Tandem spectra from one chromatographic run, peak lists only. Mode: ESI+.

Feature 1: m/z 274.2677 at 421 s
(102.0906,5)
(106.0815,9)
(113.9637,1)
(131.0613,1)
(131.0817,2)
(136.0829,1)
(143.0869,2)
(146.0848,1)
(150.0864,3)
(155.0844,1)
(159.1078,2)
(167.0677,1)
(183.0295,1)
(185.0907,2)
(201.0532,1)
(212.2346,2)
(230.2439,4)
(231.1305,1)
(242.1506,1)
(256.2568,21)
(257.2557,5)
(274.2676,100)

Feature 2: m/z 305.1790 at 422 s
(71.0010,6)
(120.0748,10)
(121.0849,10)
(123.0479,5)
(134.0903,6)
(136.1088,5)
(137.0562,8)
(138.0881,14)
(145.0918,7)
(149.0846,8)
(150.0811,6)
(163.0906,7)
(179.8621,5)
(180.0974,100)
(181.1002,9)
(187.1508,5)
(197.0938,5)
(212.1288,7)
(231.1403,5)
(243.1476,7)
(244.1262,6)
(245.1229,5)

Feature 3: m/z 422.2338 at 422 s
(108.0784,5)
(109.0824,1)
(126.0883,2)
(130.0623,100)
(131.0650,9)
(150.0874,4)
(168.0978,43)
(169.1005,5)
(180.0974,30)
(181.1005,4)
(233.1580,1)
(275.1678,3)
(293.1786,10)
(294.1815,1)

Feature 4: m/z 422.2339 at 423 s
(103.0523,1)
(108.0785,6)
(126.0880,2)
(130.0621,100)
(131.0645,10)
(132.0684,1)
(138.0873,1)
(150.0871,4)
(168.0976,37)
(169.1007,4)
(180.0971,25)
(181.0995,3)
(275.1673,3)
(293.1788,9)
(294.1796,1)
(295.1358,1)

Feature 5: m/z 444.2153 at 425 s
(131.0823,24)
(132.0769,21)
(133.0990,22)
(135.1149,34)
(137.0585,100)
(138.0633,32)
(139.0470,26)
(145.0974,36)
(148.0617,23)
(151.1068,28)
(153.0841,24)
(173.1280,29)
(183.1148,26)
(201.1238,21)
(202.0825,43)
(225.1518,24)
(271.1994,23)
(297.1579,24)
(315.1584,32)
(327.1635,25)
(429.2904,22)
(444.2143,49)

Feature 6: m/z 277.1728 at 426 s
(115.0515,15)
(116.0585,2)
(117.0671,43)
(118.0702,4)
(129.0656,2)
(131.0455,3)
(137.0558,17)
(138.0592,2)
(143.0456,10)
(144.0520,2)
(145.0611,100)
(146.0639,10)
(155.0566,2)
(157.0606,3)
(161.0551,4)
(162.0628,32)
(163.0688,4)
(171.0754,2)
(175.0705,7)
(177.0867,64)
(178.0896,8)
(189.0858,3)

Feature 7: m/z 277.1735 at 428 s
(115.0511,17)
(116.0566,3)
(117.0672,58)
(118.0695,3)
(120.0767,3)
(129.0687,3)
(137.0561,19)
(143.0451,11)
(144.0509,4)
(145.0614,100)
(146.0643,12)
(155.0569,3)
(157.0601,4)
(160.0464,3)
(161.0560,4)
(162.0630,41)
(163.0669,6)
(175.0706,6)
(176.0775,3)
(177.0867,63)
(178.0898,9)
(189.0860,4)

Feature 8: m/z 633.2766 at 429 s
(148.0735,19)
(166.0842,18)
(168.0559,15)
(180.0974,68)
(181.1054,21)
(255.1438,22)
(281.1235,16)
(285.1523,100)
(286.1564,20)
(287.1643,23)
(299.1290,68)
(311.1281,33)
(313.1403,17)
(335.2058,16)
(446.1949,49)
(447.1919,20)
(462.1898,19)
(464.2068,52)
(465.2061,25)
(467.2434,15)
(480.1928,19)
(631.4236,18)

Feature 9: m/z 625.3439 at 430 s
(121.1033,17)
(150.0865,32)
(168.0953,15)
(180.0957,100)
(181.0998,20)
(182.1133,52)
(275.1635,24)
(291.1616,35)
(303.1715,17)
(307.1954,17)
(308.2061,20)
(315.1663,16)
(329.1606,15)
(331.1438,38)
(331.1990,17)
(332.2031,15)
(333.1748,18)
(334.1562,16)
(461.1835,16)
(581.1584,15)
(622.0160,35)
(623.0077,15)

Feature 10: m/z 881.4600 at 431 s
(136.0706,6)
(155.0686,6)
(166.0857,6)
(180.0959,27)
(187.1344,8)
(194.1119,7)
(206.0721,6)
(244.0845,7)
(247.1061,6)
(305.1841,7)
(306.1792,6)
(464.2062,100)
(465.2121,37)
(465.2799,6)
(466.2093,6)
(489.2206,5)
(509.2296,5)
(589.2889,50)
(590.2879,24)
(591.2973,7)
(756.3623,6)
(881.4553,23)

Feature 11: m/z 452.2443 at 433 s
(108.0764,4)
(117.0545,2)
(126.0878,2)
(130.0623,11)
(131.0652,2)
(132.0776,7)
(135.0761,3)
(150.0873,2)
(157.0974,2)
(158.0662,2)
(160.0715,100)
(161.0744,13)
(162.0743,2)
(168.0975,12)
(169.1001,2)
(171.1130,2)
(180.0963,14)
(233.1636,2)
(255.1349,2)
(275.1646,3)
(293.1804,4)
(449.2400,2)

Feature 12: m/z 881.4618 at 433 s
(120.0790,9)
(156.0686,6)
(168.0977,6)
(180.0966,18)
(194.1096,6)
(293.1777,7)
(299.1302,6)
(301.1469,8)
(329.1666,6)
(343.1585,7)
(464.2066,100)
(465.2108,31)
(466.2097,8)
(468.2363,8)
(474.2398,6)
(541.2681,7)
(584.1761,6)
(589.2884,62)
(590.2840,17)
(591.2949,6)
(756.3769,10)
(881.4644,41)

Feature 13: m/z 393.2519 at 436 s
(97.0605,10)
(109.1232,10)
(123.0450,15)
(130.0594,15)
(131.0830,13)
(150.9685,10)
(155.0853,14)
(156.0689,10)
(160.0673,15)
(168.0935,18)
(181.0973,13)
(185.1226,13)
(189.1223,12)
(217.1179,11)
(231.1347,12)
(289.1480,15)
(332.2505,10)
(333.2253,12)
(355.2523,13)
(375.2220,10)
(377.2669,15)
(393.2519,100)

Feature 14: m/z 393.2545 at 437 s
(105.0686,46)
(126.0877,50)
(128.0618,40)
(133.1018,62)
(145.0992,54)
(157.0960,48)
(168.1055,60)
(187.1053,47)
(206.1136,55)
(213.1181,57)
(241.1011,43)
(241.1242,42)
(269.2288,42)
(271.1150,44)
(274.2124,47)
(293.1659,47)
(331.2152,43)
(333.2285,59)
(335.2524,49)
(374.2608,46)
(391.2362,78)
(393.2516,100)

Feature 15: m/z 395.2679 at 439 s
(95.0804,10)
(132.0809,10)
(137.0577,10)
(149.1245,16)
(161.1244,11)
(180.0938,24)
(188.1153,9)
(197.0856,13)
(198.0859,12)
(221.1082,12)
(222.1344,11)
(229.1230,12)
(231.1684,11)
(255.0947,11)
(261.1388,9)
(272.1257,21)
(317.2306,13)
(335.2457,11)
(354.7577,9)
(366.2456,11)
(393.2537,27)
(395.2697,100)

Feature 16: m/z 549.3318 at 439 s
(124.0716,3)
(126.0882,3)
(132.0768,5)
(134.0929,23)
(135.0990,5)
(150.0903,3)
(180.0980,100)
(181.1005,17)
(182.1005,3)
(201.1583,3)
(245.1612,5)
(255.1440,11)
(256.1452,3)
(257.1591,46)
(258.1629,15)
(299.1685,9)
(300.1727,4)
(301.1795,6)
(305.1760,5)
(424.2494,4)
(425.2605,3)
(547.3465,6)

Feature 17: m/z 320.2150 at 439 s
(98.0589,10)
(105.0664,15)
(106.9500,10)
(107.0816,13)
(121.0990,15)
(123.0417,74)
(133.0949,15)
(134.1012,18)
(136.0486,14)
(138.0886,12)
(139.0577,10)
(140.1051,18)
(144.0360,10)
(144.0754,12)
(161.1307,12)
(163.0732,13)
(168.1184,13)
(187.1025,10)
(194.1135,16)
(210.1830,21)
(318.2037,10)
(320.2140,100)

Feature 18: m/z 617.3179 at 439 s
(148.0725,15)
(152.0508,14)
(166.0795,13)
(168.0988,39)
(180.0444,36)
(180.0995,80)
(181.0985,15)
(190.0421,25)
(198.0529,30)
(202.0786,38)
(203.0786,10)
(283.1659,12)
(293.1801,27)
(311.1360,11)
(313.1464,71)
(314.1522,12)
(315.1631,50)
(325.1437,100)
(326.1512,23)
(327.1614,18)
(448.2424,15)
(617.3230,40)

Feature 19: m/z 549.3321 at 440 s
(120.0782,2)
(121.0873,2)
(124.0733,2)
(126.0884,3)
(132.0785,4)
(133.0836,2)
(134.0931,21)
(135.0975,2)
(136.1085,2)
(150.0908,2)
(180.0973,100)
(181.1006,14)
(182.1071,2)
(257.1590,39)
(258.1597,10)
(299.1689,4)
(300.1730,2)
(305.1732,3)
(424.2516,4)
(425.2557,2)
(426.2652,2)
(547.3499,3)

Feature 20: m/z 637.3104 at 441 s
(148.0704,2)
(157.0937,2)
(166.0886,3)
(168.0968,3)
(180.0971,25)
(181.1019,2)
(212.0743,2)
(273.1088,2)
(284.1384,2)
(301.1497,2)
(305.1825,3)
(315.1574,4)
(316.1668,2)
(342.1900,2)
(343.1668,3)
(343.2202,2)
(344.9052,2)
(345.1365,100)
(346.1395,19)
(347.1399,3)
(480.2375,2)
(635.4105,2)

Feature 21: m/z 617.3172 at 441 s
(146.0555,27)
(148.0706,25)
(150.0862,22)
(166.0813,25)
(168.0967,55)
(180.0471,65)
(180.0966,75)
(181.1014,26)
(198.0567,29)
(202.0776,81)
(275.1624,22)
(293.1796,49)
(313.1437,100)
(314.1412,27)
(315.1603,65)
(316.1634,31)
(321.1671,33)
(325.1461,99)
(326.1429,42)
(327.1573,55)
(329.0905,58)
(617.3236,38)

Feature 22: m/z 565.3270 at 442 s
(122.0943,27)
(126.0897,17)
(136.1084,17)
(148.0664,8)
(150.0865,14)
(168.0968,11)
(180.0984,100)
(181.1027,24)
(217.1703,8)
(245.1584,8)
(259.1731,8)
(261.1559,14)
(273.1517,62)
(274.1559,8)
(275.1688,20)
(291.1635,51)
(292.1696,21)
(293.1840,8)
(297.1537,8)
(440.2460,11)
(442.2151,10)
(563.3393,13)

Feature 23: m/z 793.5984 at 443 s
(109.0610,6)
(126.0893,10)
(133.0775,6)
(164.0680,8)
(165.1322,6)
(166.0822,6)
(168.0985,15)
(180.0967,40)
(215.1334,7)
(257.0920,5)
(276.1093,6)
(286.0584,7)
(293.1821,7)
(298.1691,6)
(305.1792,17)
(375.1891,6)
(453.2800,7)
(489.2601,6)
(500.2158,6)
(595.3406,7)
(791.5828,18)
(793.5989,100)

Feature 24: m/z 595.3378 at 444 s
(120.0781,1)
(124.0731,4)
(126.0902,1)
(138.0876,1)
(166.0829,1)
(180.0984,100)
(181.1010,12)
(301.1493,1)
(303.1637,22)
(304.1666,5)
(305.1785,4)
(306.1814,1)
(345.1723,5)
(346.1753,1)
(385.1689,1)
(470.2553,8)
(471.2579,3)
(595.3340,1)

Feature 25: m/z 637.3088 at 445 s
(126.0854,2)
(166.0440,2)
(166.0813,2)
(168.0968,3)
(174.0873,2)
(180.0976,18)
(181.1008,5)
(213.1086,2)
(253.1871,2)
(269.0809,2)
(271.1597,2)
(284.1217,2)
(299.1339,2)
(303.1685,2)
(305.1756,2)
(315.1634,2)
(345.1369,100)
(346.1413,18)
(346.2067,2)
(347.1377,5)
(450.1572,2)
(634.3847,2)

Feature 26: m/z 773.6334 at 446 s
(109.0990,45)
(121.0975,33)
(123.1132,38)
(135.1153,56)
(137.1293,37)
(147.1126,26)
(149.1287,50)
(151.1074,35)
(161.1271,38)
(163.1435,41)
(175.1420,34)
(177.1596,44)
(180.0975,29)
(189.1584,34)
(191.1744,25)
(203.1748,28)
(215.1741,25)
(217.1858,31)
(611.5479,25)
(629.5508,100)
(630.5522,36)
(647.5550,27)

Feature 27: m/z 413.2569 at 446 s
(128.0571,7)
(145.0958,9)
(149.1305,8)
(153.0813,8)
(157.0988,11)
(159.1160,7)
(171.1106,7)
(173.0857,9)
(175.1435,9)
(208.0641,6)
(240.1038,7)
(241.1563,9)
(242.1063,7)
(261.1846,8)
(275.1591,7)
(283.1846,7)
(293.1757,9)
(357.2606,7)
(397.3067,8)
(411.1729,10)
(411.2382,8)
(413.2585,100)

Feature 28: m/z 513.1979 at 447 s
(107.0813,10)
(137.0546,22)
(138.0571,11)
(147.0744,11)
(149.0892,9)
(159.0393,11)
(163.0710,18)
(165.0878,9)
(167.0662,34)
(168.0699,11)
(177.0869,10)
(180.0986,26)
(189.0466,14)
(193.0805,39)
(194.0820,10)
(217.1204,16)
(303.1576,8)
(393.1565,52)
(394.1631,11)
(453.1760,36)
(454.1822,13)
(513.1988,100)

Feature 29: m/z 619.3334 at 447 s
(148.0698,12)
(149.0746,1)
(180.0973,12)
(181.1003,2)
(202.0788,68)
(203.0820,6)
(283.1703,2)
(313.1455,5)
(314.1451,2)
(315.1612,100)
(316.1647,17)
(317.1653,2)
(325.1440,3)
(327.1604,28)
(328.1633,7)
(329.1660,1)
(331.1241,1)
(349.1332,3)
(367.1469,2)
(510.2147,2)
(619.3340,15)

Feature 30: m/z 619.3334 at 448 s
(148.0696,16)
(149.0719,2)
(180.0972,21)
(181.1002,3)
(202.0793,64)
(203.0816,7)
(283.1692,2)
(305.1786,1)
(315.1613,100)
(316.1639,19)
(317.1656,2)
(327.1607,28)
(328.1652,6)
(331.1274,3)
(349.1346,5)
(367.1459,4)
(456.2076,2)
(510.2171,2)
(511.2176,1)
(619.3337,14)

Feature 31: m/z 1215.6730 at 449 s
(202.0794,5)
(315.1615,34)
(316.1646,7)
(327.1611,14)
(328.1632,3)
(617.3175,2)
(618.3189,1)
(619.3350,100)
(620.3365,27)
(621.3386,6)

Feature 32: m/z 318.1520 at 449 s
(120.0800,13)
(134.0202,7)
(136.1100,8)
(138.0883,8)
(147.1077,7)
(161.0520,7)
(161.1267,5)
(162.0521,7)
(178.0470,9)
(180.0972,100)
(181.1019,8)
(188.0363,13)
(204.0288,6)
(206.0450,38)
(222.0345,11)
(224.0535,28)
(225.0544,10)
(240.0445,6)
(242.0648,21)
(257.2223,7)
(277.1357,5)
(316.0776,7)

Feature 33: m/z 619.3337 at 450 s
(148.0700,13)
(149.0709,2)
(180.0973,21)
(181.1006,4)
(202.0789,63)
(203.0821,6)
(283.1708,2)
(313.1447,1)
(315.1609,100)
(316.1632,18)
(317.1664,3)
(327.1607,32)
(328.1625,6)
(329.1661,1)
(331.1264,3)
(349.1345,4)
(350.1384,1)
(367.1458,4)
(456.2091,2)
(510.2170,2)
(511.2207,1)
(619.3336,19)

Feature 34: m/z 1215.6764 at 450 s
(202.0792,6)
(315.1612,35)
(316.1626,7)
(317.1635,1)
(327.1606,18)
(328.1635,3)
(617.3187,2)
(618.3156,1)
(619.3341,100)
(620.3364,34)
(621.3380,6)

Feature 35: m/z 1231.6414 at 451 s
(180.0963,5)
(331.1269,7)
(349.1371,10)
(367.1445,8)
(385.1364,5)
(403.1434,3)
(456.2065,17)
(457.2141,4)
(466.2262,3)
(510.2175,40)
(511.2188,16)
(512.2191,3)
(619.3294,4)
(633.2828,3)
(635.3008,100)
(635.4032,4)
(636.3025,34)
(637.3021,9)
(927.4609,3)
(939.4629,3)
(1229.6241,3)
(1231.6404,55)

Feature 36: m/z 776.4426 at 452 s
(119.0861,2)
(120.0769,2)
(126.0915,2)
(149.1284,2)
(153.1186,2)
(155.0668,4)
(166.0874,2)
(168.1008,3)
(180.0976,100)
(181.1000,13)
(303.1633,7)
(305.1799,15)
(306.1799,5)
(359.1899,23)
(359.2423,3)
(360.1907,8)
(470.2518,3)
(484.2719,67)
(485.2737,21)
(486.2806,4)
(629.5610,2)
(630.5557,3)

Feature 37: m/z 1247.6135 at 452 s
(141.0556,1)
(155.0669,2)
(173.0765,2)
(180.0975,2)
(204.0889,1)
(205.1007,1)
(293.1743,2)
(305.1819,2)
(365.1081,2)
(472.1730,2)
(525.1926,2)
(526.1901,3)
(595.3315,2)
(647.2612,2)
(649.2696,8)
(650.2668,9)
(651.2715,100)
(652.2731,39)
(653.2729,15)
(654.2762,5)
(655.2769,3)
(1247.6038,4)

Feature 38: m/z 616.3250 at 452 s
(146.0555,1)
(148.0694,15)
(149.0788,2)
(168.0972,2)
(180.0970,7)
(181.0984,2)
(184.0698,1)
(202.0793,59)
(203.0816,4)
(283.1715,4)
(287.1768,1)
(313.1433,4)
(314.1515,1)
(315.1608,100)
(316.1633,8)
(327.1609,35)
(328.1656,4)
(335.7057,2)
(349.1359,3)
(367.1509,3)
(413.2574,2)
(511.2238,2)

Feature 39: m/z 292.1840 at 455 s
(94.0414,2)
(105.0284,2)
(107.0815,3)
(117.0298,2)
(122.0335,6)
(123.0389,2)
(131.0784,2)
(137.0563,100)
(138.0579,14)
(140.1043,11)
(141.1020,3)
(145.0245,10)
(146.0268,2)
(151.0738,2)
(156.1347,3)
(168.0946,2)
(177.0509,9)
(178.0513,5)
(179.0532,2)
(249.1644,2)
(255.2050,3)
(292.1871,2)

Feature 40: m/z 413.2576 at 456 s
(95.0852,14)
(105.0680,26)
(119.0859,17)
(133.0994,13)
(135.1079,28)
(147.1130,16)
(159.1127,34)
(161.1296,26)
(173.1265,22)
(175.1515,16)
(185.1325,21)
(242.1483,15)
(247.1619,15)
(273.2158,13)
(275.1954,22)
(280.1319,16)
(307.0940,16)
(357.2701,17)
(394.1952,21)
(395.2127,24)
(411.2465,27)
(413.2601,100)

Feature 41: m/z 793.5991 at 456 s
(129.0961,2)
(150.1370,2)
(155.0687,2)
(168.1018,2)
(180.0985,7)
(181.1071,2)
(189.1579,2)
(190.1023,2)
(215.1421,2)
(243.1409,2)
(259.1806,2)
(293.1840,3)
(305.1769,2)
(315.1246,2)
(375.2198,2)
(402.0742,2)
(420.1653,2)
(466.6815,2)
(483.1897,3)
(499.1746,2)
(791.5846,16)
(793.6015,100)

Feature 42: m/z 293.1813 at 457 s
(91.0504,7)
(93.0733,5)
(108.0785,12)
(117.0422,5)
(122.0348,12)
(137.0566,100)
(137.1403,6)
(138.0599,12)
(140.1072,8)
(141.0717,5)
(145.0251,5)
(145.0940,6)
(146.0659,5)
(147.0742,5)
(150.0848,5)
(151.0786,6)
(156.1062,5)
(156.1301,5)
(168.0935,7)
(255.1325,5)
(255.2012,6)
(281.8114,5)

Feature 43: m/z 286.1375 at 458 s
(112.0751,2)
(114.8761,2)
(115.0517,28)
(116.0554,2)
(117.0664,3)
(134.0911,2)
(135.0414,28)
(136.0429,3)
(143.0458,27)
(144.0511,4)
(150.0872,2)
(151.0960,5)
(159.0408,6)
(171.0399,25)
(172.0423,2)
(173.0545,11)
(185.0941,2)
(201.0496,100)
(202.0532,17)
(203.0555,3)
(258.1454,2)
(286.1363,10)

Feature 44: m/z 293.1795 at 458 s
(95.0492,10)
(115.9577,12)
(122.0339,15)
(137.0559,100)
(138.0597,29)
(139.0580,13)
(145.0255,22)
(149.0502,15)
(149.0902,12)
(160.0497,10)
(164.9756,10)
(166.0906,10)
(177.0534,14)
(184.0856,10)
(191.1890,10)
(199.0592,15)
(210.9497,10)
(212.1235,9)
(213.1640,10)
(224.1115,9)
(229.1235,10)
(255.2022,10)

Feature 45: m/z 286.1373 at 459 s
(112.0712,4)
(115.0518,57)
(116.0101,3)
(117.0683,5)
(131.0475,3)
(131.0902,3)
(134.0962,3)
(135.0404,44)
(136.0413,6)
(137.0508,3)
(143.0455,36)
(144.0476,4)
(151.0959,8)
(155.0585,4)
(159.0386,18)
(171.0396,31)
(172.0410,4)
(173.0545,21)
(186.8520,3)
(201.0492,100)
(202.0532,21)
(286.1360,13)

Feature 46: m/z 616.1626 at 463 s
(148.0701,4)
(180.0960,3)
(181.0976,2)
(202.0783,16)
(203.0810,2)
(215.1690,2)
(300.1082,2)
(313.1429,3)
(315.1592,32)
(316.1602,4)
(323.1862,2)
(327.1600,9)
(357.2700,4)
(415.2739,2)
(499.1447,2)
(543.1460,2)
(555.1535,6)
(557.1514,41)
(558.1524,16)
(559.1616,4)
(614.1685,7)
(616.1634,100)

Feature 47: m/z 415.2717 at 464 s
(105.0683,17)
(121.0993,33)
(131.0836,19)
(133.0966,21)
(135.1126,46)
(145.0963,22)
(147.1128,31)
(149.1282,25)
(159.1141,20)
(171.1100,17)
(175.1418,51)
(195.1326,23)
(201.1599,29)
(209.1510,21)
(215.1724,20)
(223.1673,17)
(229.1943,17)
(301.2110,16)
(357.2695,75)
(381.3097,28)
(413.2647,25)
(415.2709,100)

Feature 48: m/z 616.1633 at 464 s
(107.0833,1)
(148.0695,1)
(180.0976,3)
(202.0789,9)
(313.1399,2)
(315.1599,18)
(316.1661,1)
(327.1586,5)
(328.1619,1)
(357.2736,1)
(493.2947,1)
(498.1327,4)
(499.1398,1)
(543.1312,2)
(555.1558,3)
(556.1691,2)
(557.1521,44)
(558.1560,15)
(559.1577,4)
(601.1274,2)
(614.1664,10)
(616.1620,100)

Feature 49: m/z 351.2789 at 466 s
(95.0821,6)
(107.0801,9)
(119.0849,8)
(120.0819,8)
(129.0658,8)
(133.0617,9)
(135.1101,10)
(137.1355,6)
(149.0512,6)
(152.0681,6)
(161.0899,7)
(173.0959,7)
(181.1058,6)
(187.1537,9)
(222.1043,7)
(229.1549,6)
(231.0409,6)
(281.0841,6)
(317.1715,6)
(333.1423,6)
(349.1898,6)
(351.2780,100)

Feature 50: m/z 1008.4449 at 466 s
(155.0630,1)
(180.0969,1)
(202.0853,1)
(315.1580,2)
(328.1537,1)
(535.3104,1)
(614.1689,10)
(614.2363,1)
(615.1639,3)
(615.6718,1)
(615.9149,1)
(616.0772,1)
(616.1627,100)
(616.2595,3)
(617.1670,44)
(618.1726,12)
(618.2665,1)
(619.1707,2)
(619.3288,3)
(620.3086,1)
(634.1802,2)

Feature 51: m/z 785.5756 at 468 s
(135.1138,4)
(147.1131,3)
(149.1290,2)
(161.1280,5)
(175.1420,2)
(207.1328,2)
(215.1738,2)
(221.1481,2)
(223.1638,2)
(235.1631,2)
(243.2050,2)
(247.1649,2)
(249.1781,2)
(261.1778,3)
(321.2501,3)
(339.2606,21)
(340.2644,6)
(357.2717,100)
(358.2739,26)
(359.2779,4)
(375.2800,9)
(376.2839,3)

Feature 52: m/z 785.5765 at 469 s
(121.1007,5)
(135.1136,5)
(149.1281,4)
(175.1439,7)
(180.0968,6)
(207.1331,5)
(215.1743,4)
(221.1488,6)
(235.1635,8)
(309.2525,11)
(321.2492,7)
(339.2617,17)
(340.2636,5)
(355.2560,15)
(356.2574,6)
(357.2708,100)
(358.2730,31)
(359.2762,4)
(373.2668,20)
(375.2811,9)
(391.2731,10)
(392.2848,5)

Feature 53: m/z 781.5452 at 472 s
(145.0978,4)
(149.1293,2)
(215.1752,3)
(245.1474,3)
(247.1638,2)
(259.1635,2)
(309.2515,54)
(310.2549,13)
(311.2576,2)
(319.2349,3)
(327.2609,4)
(337.2458,20)
(338.2494,6)
(355.2565,85)
(356.2590,21)
(357.2627,4)
(373.2669,100)
(374.2689,23)
(375.2715,3)
(391.2768,48)
(392.2802,11)
(393.2797,2)

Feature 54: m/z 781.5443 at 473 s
(145.0974,6)
(149.1282,2)
(215.1738,4)
(245.1472,5)
(247.1630,2)
(255.1692,3)
(309.2507,60)
(310.2533,14)
(311.2569,3)
(319.2357,5)
(327.2609,5)
(337.2446,25)
(338.2485,7)
(355.2554,91)
(356.2583,23)
(357.2639,4)
(373.2653,100)
(374.2683,27)
(375.2714,3)
(391.2762,40)
(392.2779,11)
(393.2783,2)

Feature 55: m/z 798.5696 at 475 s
(180.0983,16)
(181.1019,7)
(309.2552,26)
(355.2547,57)
(356.2593,17)
(361.1903,19)
(362.1917,7)
(373.2661,76)
(374.2686,20)
(375.2767,7)
(391.2757,100)
(392.2771,30)
(401.2379,7)
(405.2133,8)
(407.2324,12)
(409.1616,26)
(409.2486,9)
(413.2561,66)
(605.3943,8)
(605.8733,8)
(795.6147,46)
(796.6108,12)

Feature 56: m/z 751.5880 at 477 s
(107.0829,3)
(119.0832,3)
(126.0829,3)
(135.1142,4)
(147.1191,3)
(180.0963,5)
(181.1035,4)
(203.1706,4)
(227.1780,3)
(299.1378,3)
(301.1420,3)
(327.1293,3)
(331.1597,3)
(361.1895,27)
(362.1924,5)
(363.2264,5)
(413.2569,34)
(414.2598,8)
(415.2733,3)
(749.4468,4)
(749.5709,12)
(751.5892,100)

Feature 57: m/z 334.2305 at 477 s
(91.0536,3)
(112.0732,6)
(123.0411,32)
(123.0709,3)
(124.0468,6)
(125.0851,3)
(143.0864,3)
(143.1236,3)
(157.0912,3)
(163.0713,4)
(163.0943,3)
(190.1653,3)
(211.1436,3)
(213.9077,3)
(223.2023,3)
(224.2276,3)
(245.2083,3)
(251.1338,3)
(255.2023,3)
(285.0876,3)
(331.1248,3)
(334.2297,100)

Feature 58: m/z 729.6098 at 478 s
(121.0994,40)
(123.1158,46)
(135.1162,56)
(137.1294,64)
(147.1137,51)
(149.1334,45)
(153.1247,53)
(161.1278,55)
(163.1440,80)
(177.1572,53)
(180.0970,55)
(191.1724,41)
(201.1602,42)
(203.1730,48)
(331.2985,42)
(337.2334,77)
(339.2415,46)
(357.3173,40)
(413.2539,59)
(603.5365,43)
(621.5581,100)
(622.5523,52)

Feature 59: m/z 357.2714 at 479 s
(93.0661,38)
(107.0844,66)
(109.0998,45)
(121.1033,34)
(131.0808,35)
(133.0983,36)
(134.1011,35)
(135.1146,81)
(145.1002,47)
(147.1128,64)
(148.1153,35)
(149.1308,40)
(175.1403,34)
(193.1153,39)
(201.1626,44)
(203.1713,44)
(211.1438,44)
(215.1749,100)
(216.1833,51)
(247.1690,54)
(261.1827,43)
(357.2694,91)

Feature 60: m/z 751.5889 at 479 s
(149.1296,6)
(163.1438,7)
(168.0995,8)
(180.0977,18)
(228.1259,6)
(288.1299,6)
(293.1795,6)
(305.1819,9)
(359.2035,9)
(361.1897,11)
(361.2284,15)
(362.1947,15)
(362.2299,6)
(363.2365,7)
(371.2442,7)
(411.2405,13)
(413.2555,10)
(414.2665,7)
(627.5402,7)
(748.5605,6)
(749.5684,12)
(751.5900,100)

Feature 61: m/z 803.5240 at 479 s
(147.1249,1)
(168.0995,1)
(191.0958,1)
(203.1931,2)
(259.1808,2)
(293.1777,2)
(304.1750,2)
(375.2722,1)
(391.2717,1)
(411.2429,86)
(411.3394,1)
(412.2461,45)
(413.2569,100)
(413.3833,1)
(414.2595,27)
(415.1989,1)
(415.2625,6)
(417.2252,2)
(429.2509,3)
(430.2569,2)
(431.2637,4)
(801.4861,2)

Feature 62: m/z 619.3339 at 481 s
(148.0698,14)
(159.1100,4)
(180.0961,11)
(184.0652,5)
(202.0792,56)
(203.0836,5)
(315.1613,100)
(316.1642,19)
(327.1618,18)
(328.1690,6)
(335.2474,5)
(337.2277,6)
(373.1765,4)
(415.9644,4)
(477.9656,4)
(539.9925,5)
(541.0041,4)
(557.1541,14)
(558.1617,10)
(616.1604,17)
(617.1707,22)
(619.3365,14)

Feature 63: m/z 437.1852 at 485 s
(91.0538,5)
(98.9746,6)
(131.0777,7)
(133.0974,5)
(147.1103,6)
(149.0960,8)
(149.1279,7)
(151.0755,7)
(155.0800,5)
(157.1030,5)
(161.1291,6)
(173.1301,6)
(180.1019,6)
(185.1295,6)
(213.1548,5)
(245.1572,8)
(267.1471,5)
(283.1598,5)
(341.2006,5)
(377.2487,5)
(381.3090,5)
(437.1835,100)

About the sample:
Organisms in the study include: Homo sapiens, Rattus norvegicus
Acquired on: maXis
Preparation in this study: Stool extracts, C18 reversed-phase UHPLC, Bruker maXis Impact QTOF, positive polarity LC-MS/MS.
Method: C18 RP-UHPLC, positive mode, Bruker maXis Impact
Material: stool
Title: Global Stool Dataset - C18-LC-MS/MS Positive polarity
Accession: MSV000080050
